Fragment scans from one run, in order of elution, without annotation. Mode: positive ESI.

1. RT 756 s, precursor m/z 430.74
m/z | Relative
---: | ---:
430.73 | 4
430.69 | 10
413.70 | 9
399.67 | 19
395.67 | 9
381.64 | 19
363.61 | 38
350.59 | 21
349.58 | 100
332.56 | 12
331.56 | 66
321.56 | 38
303.53 | 19
257.43 | 9
243.40 | 13
175.19 | 11
161.29 | 11
121.22 | 11
109.21 | 12
107.19 | 8
95.18 | 17
81.15 | 11

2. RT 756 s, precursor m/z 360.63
m/z | Relative
---: | ---:
312.53 | 5
311.53 | 23
298.50 | 18
297.50 | 100
280.48 | 5
279.47 | 29
261.44 | 6
251.45 | 14
233.42 | 3
223.43 | 17
205.40 | 3
121.22 | 5
111.15 | 11
109.21 | 4
95.18 | 6
81.15 | 4

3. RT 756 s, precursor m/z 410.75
m/z | Relative
---: | ---:
410.67 | 3
394.72 | 16
393.71 | 88
243.47 | 8
239.39 | 43
195.32 | 8
177.29 | 10
173.54 | 4
151.25 | 6
133.22 | 59
130.22 | 4
121.22 | 4
109.21 | 4
97.20 | 5
95.18 | 5
89.15 | 100
85.19 | 17
81.15 | 4
71.16 | 18

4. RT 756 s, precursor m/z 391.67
m/z | Relative
---: | ---:
391.67 | 69
391.63 | 38
360.60 | 65
327.61 | 78
263.50 | 48
257.43 | 52
245.47 | 39
218.36 | 65
217.36 | 46
204.33 | 90
203.33 | 100
149.17 | 41
125.22 | 67
97.20 | 58
95.18 | 39
83.17 | 49
81.15 | 39
69.14 | 52

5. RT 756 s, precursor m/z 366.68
m/z | Relative
---: | ---:
366.60 | 10
350.65 | 18
349.64 | 84
243.47 | 5
196.32 | 4
195.32 | 59
177.29 | 11
173.54 | 6
151.25 | 8
133.22 | 48
130.22 | 10
107.18 | 4
97.20 | 4
89.15 | 100
85.19 | 20
71.16 | 22

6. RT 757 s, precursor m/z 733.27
m/z | Relative
---: | ---:
733.28 | 45
548.88 | 21
547.88 | 56
283.46 | 3
221.36 | 7
177.29 | 27
175.27 | 4
173.54 | 13
134.22 | 6
133.22 | 81
131.20 | 4
130.22 | 3
90.15 | 4
89.15 | 100
87.13 | 12

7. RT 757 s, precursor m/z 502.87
m/z | Relative
---: | ---:
502.87 | 24
502.82 | 7
502.78 | 11
486.83 | 51
485.83 | 100
485.77 | 6
471.74 | 5
453.71 | 6
435.74 | 4
360.57 | 18
359.56 | 77
335.59 | 10
292.52 | 14
291.52 | 51
247.45 | 29
209.32 | 23
177.29 | 21
165.25 | 35
149.24 | 10
147.23 | 10
133.22 | 69
121.18 | 50
89.15 | 85
85.19 | 18
71.16 | 28

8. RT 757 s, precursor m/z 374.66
m/z | Relative
---: | ---:
325.56 | 36
311.53 | 26
293.50 | 31
280.51 | 16
279.51 | 100
275.47 | 30
265.48 | 14
249.47 | 11
247.45 | 34
229.42 | 25
135.25 | 13
123.24 | 14
109.21 | 19
95.18 | 31
81.15 | 26
67.12 | 14

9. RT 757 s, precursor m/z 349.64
m/z | Relative
---: | ---:
349.64 | 14
349.58 | 57
317.53 | 13
289.50 | 6
195.32 | 30
177.29 | 10
173.54 | 7
151.25 | 15
133.22 | 38
107.18 | 6
97.20 | 5
95.18 | 6
89.15 | 100
85.19 | 20
81.15 | 6
71.16 | 21

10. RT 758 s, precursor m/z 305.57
m/z | Relative
---: | ---:
305.61 | 9
305.56 | 16
273.46 | 15
203.33 | 8
151.25 | 42
147.23 | 9
133.22 | 22
125.22 | 10
119.20 | 10
107.19 | 7
97.20 | 11
91.14 | 7
89.15 | 100
85.19 | 24
81.15 | 8
71.16 | 31

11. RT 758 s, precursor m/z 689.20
m/z | Relative
---: | ---:
689.20 | 48
504.81 | 22
503.81 | 75
459.74 | 5
283.46 | 4
221.36 | 6
178.29 | 3
177.29 | 33
175.27 | 4
173.54 | 8
134.22 | 6
133.22 | 99
130.22 | 10
90.15 | 4
89.15 | 100
87.13 | 10

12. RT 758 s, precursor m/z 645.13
m/z | Relative
---: | ---:
645.13 | 44
628.09 | 3
460.74 | 20
459.74 | 89
415.67 | 4
371.60 | 3
283.46 | 3
221.36 | 5
177.29 | 28
173.55 | 4
134.22 | 6
133.22 | 85
131.20 | 4
130.22 | 4
90.15 | 4
89.15 | 100
87.13 | 8

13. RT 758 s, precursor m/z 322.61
m/z | Relative
---: | ---:
306.58 | 5
305.57 | 40
299.36 | 3
291.52 | 7
291.48 | 11
207.34 | 4
193.31 | 21
151.25 | 90
133.22 | 29
130.22 | 6
107.18 | 4
97.20 | 4
89.15 | 100
85.19 | 22
83.17 | 4
81.15 | 5
71.16 | 27

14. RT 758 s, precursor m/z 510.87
m/z | Relative
---: | ---:
401.69 | 5
332.62 | 13
331.61 | 40
314.59 | 26
313.58 | 100
298.57 | 4
240.48 | 5
239.47 | 26
123.24 | 4
109.21 | 7
97.20 | 4
95.18 | 10
85.19 | 5
83.17 | 6
81.15 | 6
71.16 | 7

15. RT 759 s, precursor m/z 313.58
m/z | Relative
---: | ---:
313.68 | 2
313.58 | 100
313.55 | 3
277.49 | 9
257.50 | 5
239.47 | 3
221.41 | 3
161.11 | 1
146.86 | 1
146.85 | 1
146.84 | 1
130.06 | 1
123.24 | 4
112.03 | 1
109.21 | 9
108.96 | 1
97.20 | 6
95.18 | 16
85.19 | 15
83.17 | 9
81.15 | 12
71.16 | 23
69.14 | 8
67.12 | 4

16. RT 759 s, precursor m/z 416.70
m/z | Relative
---: | ---:
416.70 | 100
416.66 | 4
388.67 | 15
356.61 | 37
353.65 | 5
258.40 | 9
251.45 | 31
233.42 | 9
203.33 | 16
137.18 | 34
134.20 | 74
125.22 | 23
121.22 | 13
113.21 | 22
109.21 | 18
107.19 | 12
97.20 | 17
95.18 | 17
85.19 | 24
83.17 | 12
81.15 | 13

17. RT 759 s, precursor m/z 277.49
m/z | Relative
---: | ---:
277.49 | 100
259.46 | 14
249.47 | 40
231.44 | 13
185.13 | 3
179.32 | 13
173.54 | 28
149.28 | 10
135.25 | 11
133.23 | 10
121.22 | 16
109.21 | 13
107.19 | 17
95.18 | 26
93.16 | 18
81.15 | 23
79.99 | 3
67.12 | 12

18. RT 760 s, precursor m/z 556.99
m/z | Relative
---: | ---:
556.99 | 21
556.85 | 4
539.95 | 7
516.84 | 4
515.83 | 10
372.60 | 25
371.60 | 100
356.42 | 4
355.42 | 5
327.53 | 9
300.36 | 4
299.55 | 9
299.36 | 8
283.46 | 6
279.37 | 6
259.33 | 5
225.27 | 3
223.28 | 5
177.29 | 26
173.55 | 7
173.54 | 7
142.17 | 3
134.22 | 6
133.22 | 87
130.21 | 8
109.21 | 5
90.15 | 6
89.15 | 91

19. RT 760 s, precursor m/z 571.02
m/z | Relative
---: | ---:
571.11 | 4
571.02 | 29
570.92 | 4
570.88 | 14
553.98 | 10
553.88 | 4
535.89 | 3
475.82 | 3
454.75 | 11
423.97 | 4
422.69 | 6
372.60 | 21
371.60 | 90
283.46 | 6
259.33 | 22
257.31 | 6
227.43 | 6
199.25 | 4
184.81 | 4
177.29 | 26
176.21 | 4
173.54 | 22
170.20 | 18
157.26 | 6
147.26 | 6
144.19 | 6
142.17 | 32
135.25 | 5
134.22 | 6
133.22 | 93
120.88 | 3
103.14 | 5
95.18 | 6
89.15 | 100
87.13 | 9
83.17 | 6

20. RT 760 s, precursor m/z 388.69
m/z | Relative
---: | ---:
372.65 | 7
340.59 | 21
339.59 | 100
321.56 | 37
307.53 | 32
293.54 | 72
289.50 | 31
215.38 | 52
203.33 | 32
201.35 | 51
187.32 | 44
123.24 | 46
121.22 | 20
109.21 | 39
95.18 | 56
83.17 | 28
81.15 | 41

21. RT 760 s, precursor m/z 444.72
m/z | Relative
---: | ---:
444.72 | 6
395.67 | 6
377.64 | 15
363.61 | 11
349.62 | 5
345.58 | 12
333.43 | 4
327.56 | 4
317.56 | 9
235.44 | 7
217.41 | 6
178.23 | 16
177.22 | 4
176.21 | 100
146.17 | 5
144.21 | 92
136.18 | 13
135.25 | 4
135.14 | 23
121.22 | 4
109.21 | 7
95.18 | 5
84.13 | 10
81.15 | 5

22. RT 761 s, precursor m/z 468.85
m/z | Relative
---: | ---:
468.85 | 5
468.71 | 3
452.81 | 3
451.81 | 8
284.46 | 16
283.46 | 100
239.39 | 8
195.32 | 3
177.29 | 20
134.22 | 3
133.22 | 52
117.17 | 5
109.21 | 4
89.15 | 73

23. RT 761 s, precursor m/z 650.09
m/z | Relative
---: | ---:
650.10 | 100
650.00 | 7
440.89 | 1
389.63 | 2
325.99 | 1
185.51 | 1
181.30 | 2
173.54 | 17
149.24 | 2
147.26 | 2
135.25 | 2
133.23 | 2
123.24 | 2
119.20 | 2
117.91 | 1
114.61 | 1
111.78 | 1
107.19 | 2
93.89 | 1
93.16 | 1
89.15 | 2
81.15 | 2

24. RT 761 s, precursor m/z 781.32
m/z | Relative
---: | ---:
781.32 | 16
752.03 | 16
746.08 | 16
482.71 | 13
286.21 | 15
231.02 | 13
207.38 | 12
206.17 | 12
200.07 | 14
197.90 | 13
173.55 | 54
173.54 | 100
173.47 | 11
157.69 | 11
144.12 | 11
142.00 | 10
133.22 | 19
111.87 | 7
110.87 | 9
110.29 | 7
103.86 | 7
101.67 | 7
98.04 | 8
93.30 | 6
92.73 | 7
89.46 | 6
89.15 | 11
86.32 | 8
85.80 | 5

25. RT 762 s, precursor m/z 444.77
m/z | Relative
---: | ---:
444.78 | 11
444.72 | 8
427.73 | 11
413.70 | 8
409.70 | 9
396.68 | 7
395.67 | 26
378.65 | 10
377.64 | 41
363.61 | 30
349.62 | 12
345.59 | 30
335.59 | 14
327.56 | 8
317.56 | 21
235.44 | 9
178.23 | 17
177.22 | 9
176.21 | 97
173.54 | 11
146.17 | 5
144.21 | 100
136.18 | 16
135.14 | 22
121.22 | 9
109.21 | 13
95.18 | 14
84.13 | 12
81.15 | 10

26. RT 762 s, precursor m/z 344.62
m/z | Relative
---: | ---:
344.67 | 14
344.56 | 18
313.55 | 17
309.55 | 24
295.52 | 25
278.50 | 14
277.49 | 100
267.50 | 13
253.19 | 7
249.47 | 28
231.44 | 18
203.17 | 6
200.78 | 7
198.07 | 8
153.21 | 14
146.86 | 7
146.85 | 9
146.84 | 9
140.03 | 7
129.99 | 7
123.24 | 18
109.21 | 15
107.19 | 19
95.18 | 14
93.16 | 16
69.14 | 14

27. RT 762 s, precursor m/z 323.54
m/z | Relative
---: | ---:
292.49 | 8
291.48 | 68
263.46 | 9
245.43 | 12
203.33 | 8
194.32 | 8
193.31 | 100
179.28 | 9
171.27 | 12
165.25 | 48
151.26 | 7
125.22 | 9
109.21 | 8
107.19 | 10
71.16 | 10
67.12 | 9

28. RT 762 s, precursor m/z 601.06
m/z | Relative
---: | ---:
417.67 | 17
416.67 | 71
415.67 | 39
372.60 | 3
221.36 | 6
178.29 | 10
177.29 | 24
173.54 | 7
134.22 | 21
133.22 | 82
90.15 | 14
89.15 | 100
87.13 | 5

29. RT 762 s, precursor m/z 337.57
m/z | Relative
---: | ---:
337.57 | 5
319.58 | 6
306.52 | 13
305.51 | 100
278.50 | 6
277.49 | 52
249.43 | 26
235.40 | 5
231.44 | 6
221.37 | 7
161.29 | 6
109.21 | 7
97.20 | 5
95.18 | 7
89.15 | 5
69.14 | 7

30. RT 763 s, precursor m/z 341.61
m/z | Relative
---: | ---:
341.74 | 21
341.61 | 26
327.58 | 38
309.55 | 30
291.52 | 85
263.50 | 84
245.47 | 24
179.32 | 29
155.26 | 69
137.23 | 39
123.24 | 26
111.23 | 25
109.21 | 37
97.20 | 68
95.18 | 35
83.17 | 48
69.14 | 100

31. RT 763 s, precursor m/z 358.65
m/z | Relative
---: | ---:
358.70 | 30
327.58 | 86
309.55 | 100
294.51 | 30
291.52 | 79
281.53 | 48
263.50 | 84
179.32 | 26
155.26 | 65
137.23 | 34
109.21 | 36
97.20 | 54
95.18 | 29
83.17 | 49
81.15 | 23
71.16 | 26
69.14 | 72

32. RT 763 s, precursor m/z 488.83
m/z | Relative
---: | ---:
488.85 | 62
488.79 | 63
488.73 | 25
488.69 | 25
472.80 | 26
471.79 | 59
458.71 | 61
457.75 | 26
454.77 | 26
453.76 | 100
440.68 | 55
421.71 | 26
393.69 | 30
277.49 | 43
236.29 | 38
183.32 | 48
163.27 | 35
161.29 | 38
155.30 | 60
137.27 | 90
135.25 | 38
133.23 | 44
121.22 | 59
119.20 | 37
109.21 | 97
107.19 | 54
95.18 | 89
81.15 | 68
71.12 | 51
69.14 | 35

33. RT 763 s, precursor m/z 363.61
m/z | Relative
---: | ---:
363.61 | 100
363.59 | 4
363.44 | 4
345.58 | 4
332.55 | 5
331.55 | 5
283.45 | 4
195.32 | 15
181.12 | 2
173.55 | 25
173.54 | 7
151.25 | 8
136.91 | 2
133.22 | 11
121.22 | 5
119.20 | 5
115.15 | 2
109.21 | 7
105.05 | 2
95.18 | 5
89.15 | 23
89.10 | 2
88.04 | 2

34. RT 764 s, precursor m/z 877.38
m/z | Relative
---: | ---:
843.31 | 15
825.29 | 38
807.26 | 16
806.25 | 9
789.22 | 11
712.93 | 9
604.31 | 10
213.32 | 19
211.54 | 8
204.19 | 9
176.34 | 7
173.54 | 100
169.93 | 8
165.01 | 7
159.27 | 7
130.41 | 8
130.05 | 6
123.20 | 7
118.35 | 6
106.45 | 6
106.16 | 5
98.12 | 5
92.42 | 5

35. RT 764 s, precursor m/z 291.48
m/z | Relative
---: | ---:
291.52 | 32
291.48 | 63
291.46 | 16
251.30 | 5
245.43 | 19
193.31 | 31
173.54 | 19
171.27 | 16
165.25 | 100
151.26 | 20
121.22 | 18
109.21 | 16
107.19 | 25
93.16 | 18
81.15 | 17
71.16 | 15
67.12 | 19

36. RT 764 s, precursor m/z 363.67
m/z | Relative
---: | ---:
363.67 | 6
363.61 | 100
363.44 | 3
332.55 | 15
272.47 | 5
260.10 | 3
204.19 | 2
195.32 | 18
173.55 | 14
173.54 | 7
151.25 | 19
133.23 | 8
133.22 | 12
123.24 | 5
121.22 | 6
109.21 | 6
95.18 | 9
89.15 | 32
81.15 | 5
69.14 | 8

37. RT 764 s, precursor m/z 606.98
m/z | Relative
---: | ---:
607.03 | 100
606.98 | 9
606.92 | 9
571.89 | 4
557.88 | 4
475.29 | 3
444.84 | 4
407.88 | 4
211.34 | 4
173.54 | 5
147.26 | 5
146.85 | 6
146.84 | 5
146.83 | 4
135.25 | 5
133.23 | 7
133.22 | 6
123.20 | 5
115.19 | 10
111.19 | 5
109.21 | 5
107.19 | 5
97.16 | 7
95.18 | 6
93.16 | 5
89.15 | 4
81.15 | 5

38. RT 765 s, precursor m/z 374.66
m/z | Relative
---: | ---:
326.56 | 7
325.56 | 34
312.53 | 21
311.53 | 100
297.54 | 7
294.51 | 17
293.50 | 96
279.51 | 18
275.47 | 19
265.48 | 20
247.45 | 11
223.43 | 19
205.40 | 8
121.22 | 8
95.18 | 12
81.15 | 9

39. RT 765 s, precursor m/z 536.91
m/z | Relative
---: | ---:
536.90 | 3
536.86 | 5
391.67 | 3
358.66 | 26
357.65 | 64
340.63 | 26
339.63 | 86
299.60 | 19
283.54 | 13
282.56 | 50
281.57 | 19
266.52 | 26
265.52 | 100
248.49 | 11
247.49 | 44
135.25 | 23
121.22 | 20
109.21 | 13
97.20 | 12
95.18 | 17
81.15 | 13

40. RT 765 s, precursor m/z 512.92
m/z | Relative
---: | ---:
512.92 | 13
495.88 | 3
328.53 | 20
327.53 | 100
283.46 | 5
239.39 | 4
221.36 | 4
177.29 | 18
134.22 | 4
133.22 | 69
130.22 | 6
89.15 | 68

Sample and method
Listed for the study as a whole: Synechococcus, environmental samples
Mass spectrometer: Orbitrap ID-X
Study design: Interlaboratory comparison of LC-MS analysis of marine dissolved organic matter and algal extracts. Samples include algal extracts (A), a mixture (M), and dilutions/mixtures thereof, with blanks and QC mixes measured in triplicate in positive mode.
Preparation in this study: Solid-phase extraction (PPL) of marine DOM and algal extracts; LC-MS/MS on Orbitrap ID-X, positive mode, data-dependent MS2.
Method: Orbitrap ID-X, positive mode, MS2
Extract: PPL solid-phase extraction
Data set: DOM Interlab-LCMS 2021 - lab13
Repository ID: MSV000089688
